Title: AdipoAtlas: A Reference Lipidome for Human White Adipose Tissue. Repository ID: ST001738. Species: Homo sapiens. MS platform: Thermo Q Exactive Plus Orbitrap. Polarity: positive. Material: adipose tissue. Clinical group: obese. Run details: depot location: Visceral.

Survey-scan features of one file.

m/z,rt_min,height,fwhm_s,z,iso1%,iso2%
214.084,14.00,1.3e6,20,-,-,-
223.096,14.00,8.8e5,10,-,-,-
505.386,14.02,5.3e5,12,1,34,-
159.011,14.03,1.4e6,4,-,-,-
214.095,14.03,9.0e5,6,-,-,-
164.013,14.04,1.0e6,34,-,-,-
395.331,14.06,1.3e6,11,1,30,-
223.096,14.08,9.1e5,4,-,-,-
177.055,14.09,1.7e6,9,-,-,-
146.980,14.11,4.5e6,6,-,-,-
100.076,14.15,5.9e6,3,-,-,-
146.980,14.15,4.0e6,2,-,-,-
223.096,14.15,9.5e5,5,-,-,-
388.355,14.15,7.8e5,10,-,-,-
177.055,14.16,1.8e6,11,-,-,-
445.367,14.16,1.4e6,19,1,32,5
214.095,14.17,1.0e6,11,-,-,-
488.379,14.17,1.4e6,11,1,14,-
236.071,14.17,5.9e5,38,-,-,-
226.951,14.18,3.0e6,180,-,-,-
510.452,14.18,5.0e5,10,1,33,-
401.341,14.19,1.1e6,9,1,33,6
487.376,14.20,4.8e6,12,-,-,-
419.352,14.20,2.1e6,10,1,29,4
503.350,14.20,1.2e6,11,1,36,9
288.922,14.21,1.8e6,180,-,-,-
223.096,14.22,8.6e5,8,-,-,-
141.000,14.23,3.9e6,10,-,-,-
159.030,14.23,8.6e5,10,-,-,-
216.923,14.26,7.7e5,34,-,-,-
146.980,14.30,4.4e6,10,-,-,-
141.000,14.33,3.9e6,4,-,-,-
146.980,14.35,4.4e6,2,-,-,-
114.092,14.35,1.4e6,92,-,-,-
520.413,14.36,3.9e6,13,1,31,7
447.383,14.36,1.5e6,11,1,35,-
100.076,14.37,5.5e6,3,-,-,-
223.096,14.37,9.7e5,4,-,-,-
466.453,14.37,6.7e5,10,-,-,-
214.095,14.39,1.2e6,22,-,-,-
103.956,14.40,1.4e6,13,-,-,-
215.089,14.40,1.2e6,34,-,-,-
985.887,14.42,3.5e6,8,1,70,24
159.011,14.43,1.4e6,26,-,-,-
223.096,14.43,9.0e5,6,-,-,-
103.956,14.47,1.3e6,2,-,-,-
141.000,14.48,3.9e6,8,-,-,-
118.065,14.48,2.1e6,30,-,-,-
214.084,14.48,1.2e6,8,-,-,-
141.000,14.54,4.2e6,7,-,-,-
177.055,14.54,2.0e6,13,-,-,-
160.023,14.54,5.8e5,90,-,-,-
159.011,14.55,1.5e6,5,-,-,-
428.365,14.55,1.4e6,16,-,-,-
462.361,14.55,9.4e5,10,-,-,-
105.954,14.55,6.7e5,50,-,-,-
427.357,14.55,4.8e5,17,-,-,-
530.454,14.57,6.6e5,10,1,35,-
164.013,14.58,9.4e5,50,-,-,-
165.091,14.60,5.5e5,15,1,13,-
450.347,14.60,5.1e5,12,1,33,-
146.980,14.61,4.8e6,17,-,-,-
383.331,14.61,2.4e6,13,1,31,-
177.055,14.61,1.8e6,7,-,-,-
677.550,14.61,1.4e6,14,1,15,-
223.096,14.61,9.8e5,9,-,-,-
100.076,14.65,5.7e6,4,-,-,-
697.525,14.67,2.9e6,16,1,38,10
141.000,14.68,4.0e6,5,-,-,-
103.956,14.69,1.2e6,2,-,-,-
177.055,14.70,1.8e6,10,-,-,-
125.986,14.70,9.5e5,12,-,-,-
765.512,14.70,8.6e5,15,-,-,-
184.073,14.73,8.1e5,11,-,-,-
223.096,14.74,9.1e5,6,-,-,-
214.084,14.75,1.3e6,26,-,-,-
141.000,14.79,3.9e6,11,-,-,-
214.085,14.79,1.3e6,12,-,-,-
214.095,14.79,1.1e6,19,1,10,-
103.956,14.80,1.3e6,5,-,-,-
146.980,14.81,4.4e6,6,-,-,-
445.367,14.81,7.3e5,13,1,31,-
678.505,14.81,6.0e5,17,1,43,-
223.096,14.82,8.4e5,4,-,-,-
791.528,14.84,1.3e6,11,1,47,12
677.511,14.84,6.6e5,8,-,-,-
409.310,14.86,3.8e6,11,1,29,-
184.073,14.86,1.3e6,5,-,-,-
557.418,14.86,7.3e5,10,-,-,-
739.515,14.86,5.9e5,8,1,54,-
637.519,14.86,5.8e5,10,1,37,-
177.055,14.87,1.7e6,5,-,-,-
141.000,14.92,3.9e6,4,-,-,-
118.065,14.92,1.9e6,4,-,-,-
184.073,14.93,9.5e5,9,-,-,-
483.647,14.93,5.4e5,50,1,18,-
146.980,14.94,4.5e6,8,-,-,-
125.986,14.95,9.4e5,12,-,-,-
118.065,14.96,1.9e6,2,-,-,-
215.089,14.96,1.3e6,13,-,-,-
103.956,14.96,1.3e6,2,-,-,-
530.441,14.99,8.8e5,10,1,32,27
223.096,15.00,9.3e5,12,-,-,-
989.919,15.01,4.5e6,9,1,62,23
522.428,15.01,3.6e6,14,1,34,8
704.522,15.01,2.2e6,18,1,45,11
125.986,15.01,9.1e5,9,-,-,-
574.442,15.01,5.1e5,11,1,34,-
159.011,15.02,1.5e6,27,-,-,-
164.013,15.02,1.0e6,44,1,8,-
103.956,15.03,1.4e6,8,-,-,-
483.981,15.03,4.7e5,17,-,-,-
214.095,15.04,1.2e6,30,-,-,-
466.461,15.04,5.0e5,8,-,-,-
754.538,15.06,1.2e6,12,1,43,13
177.055,15.06,1.7e6,4,-,-,-
215.089,15.09,1.3e6,21,-,-,-
214.084,15.10,1.1e6,11,-,-,-
177.055,15.12,1.9e6,9,-,-,-
109.065,15.12,6.4e5,13,-,-,-
431.379,15.12,5.6e5,11,-,-,-
141.000,15.13,4.1e6,6,-,-,-
103.956,15.13,1.3e6,3,-,-,-
469.365,15.13,3.9e6,10,1,34,6
146.980,15.14,4.6e6,4,-,-,-
830.569,15.14,1.2e6,13,1,64,17
149.023,15.15,2.0e6,254,-,-,-
125.986,15.15,9.6e5,3,-,-,-
445.367,15.15,7.2e5,12,-,-,-
141.000,15.16,3.9e6,2,-,-,-
196.170,15.16,5.9e5,1005,-,-,-
407.328,15.17,9.4e5,8,1,33,-
105.954,15.17,5.9e5,11,-,-,-
216.923,15.17,5.4e5,9,-,-,-
159.011,15.18,1.5e6,8,-,-,-
415.357,15.18,1.3e6,10,-,-,-
125.986,15.19,9.8e5,21,-,-,-
698.499,15.19,6.2e5,9,-,-,-
416.365,15.19,5.1e6,11,1,29,-
438.347,15.20,3.1e6,14,1,30,6
146.980,15.21,4.2e6,4,-,-,-
621.524,15.21,1.3e6,9,-,-,-
103.956,15.24,1.4e6,9,-,-,-
661.516,15.25,8.1e5,11,1,51,-
732.544,15.25,6.9e5,20,-,-,-
622.527,15.25,5.9e5,9,-,-,-
177.055,15.26,1.8e6,3,-,-,-
159.011,15.26,1.4e6,4,-,-,-
454.321,15.26,8.3e5,15,-,-,-
164.921,15.26,6.8e5,33,-,-,-
146.980,15.27,4.1e6,6,-,-,-
731.541,15.29,2.6e6,21,-,-,-
677.559,15.29,5.3e5,15,-,-,-
105.954,15.32,6.4e5,10,-,-,-
216.923,15.32,6.1e5,44,-,-,-
141.000,15.33,4.1e6,7,-,-,-
177.055,15.33,1.9e6,4,-,-,-
159.011,15.33,1.4e6,3,-,-,-
223.096,15.36,9.7e5,8,-,-,-
159.011,15.37,1.5e6,6,-,-,-
102.092,15.38,4.9e6,9,-,-,-
218.129,15.38,1.2e6,10,-,-,-
752.520,15.38,7.7e5,18,-,-,-
778.535,15.42,1.5e6,16,-,-,-
806.569,15.45,5.5e6,20,1,49,14
184.073,15.45,8.3e5,7,-,-,-
846.522,15.45,7.1e5,17,-,-,-
223.096,15.46,1.0e6,4,-,-,-
177.055,15.47,1.9e6,13,-,-,-
146.980,15.48,3.9e6,3,-,-,-
507.402,15.48,2.7e6,11,1,30,5
467.409,15.48,7.8e5,11,1,38,-
523.376,15.48,7.0e5,11,1,32,-
536.165,15.48,4.8e5,12,1,37,-
711.541,15.49,2.3e6,14,1,39,-
828.551,15.49,8.5e5,18,1,58,-
103.956,15.51,1.2e6,7,-,-,-
141.000,15.51,4.1e6,10,-,-,-
146.980,15.52,4.0e6,5,-,-,-
502.446,15.52,5.5e5,11,1,31,-
223.096,15.55,9.5e5,7,-,-,-
662.532,15.57,6.0e5,9,-,-,-
164.920,15.57,5.7e5,40,-,-,-
533.418,15.59,4.8e6,11,1,34,7
529.466,15.59,5.2e5,10,-,-,-
177.055,15.61,2.0e6,5,-,-,-
493.425,15.61,1.2e6,10,1,31,-
528.462,15.62,1.6e6,11,-,-,-
549.392,15.62,1.3e6,10,1,34,8
870.522,15.64,5.1e5,13,1,52,-
214.084,15.64,1.4e6,17,-,-,-
214.095,15.64,9.9e5,18,-,-,-
223.096,15.64,9.5e5,3,-,-,-
160.023,15.65,6.2e5,49,-,-,-
403.357,15.66,1.4e6,11,1,33,5
802.535,15.68,1.3e6,12,1,51,-
660.516,15.69,9.4e5,12,1,33,-
494.493,15.69,6.1e5,9,-,-,-
103.956,15.70,1.3e6,12,-,-,-
159.011,15.73,1.5e6,18,-,-,-
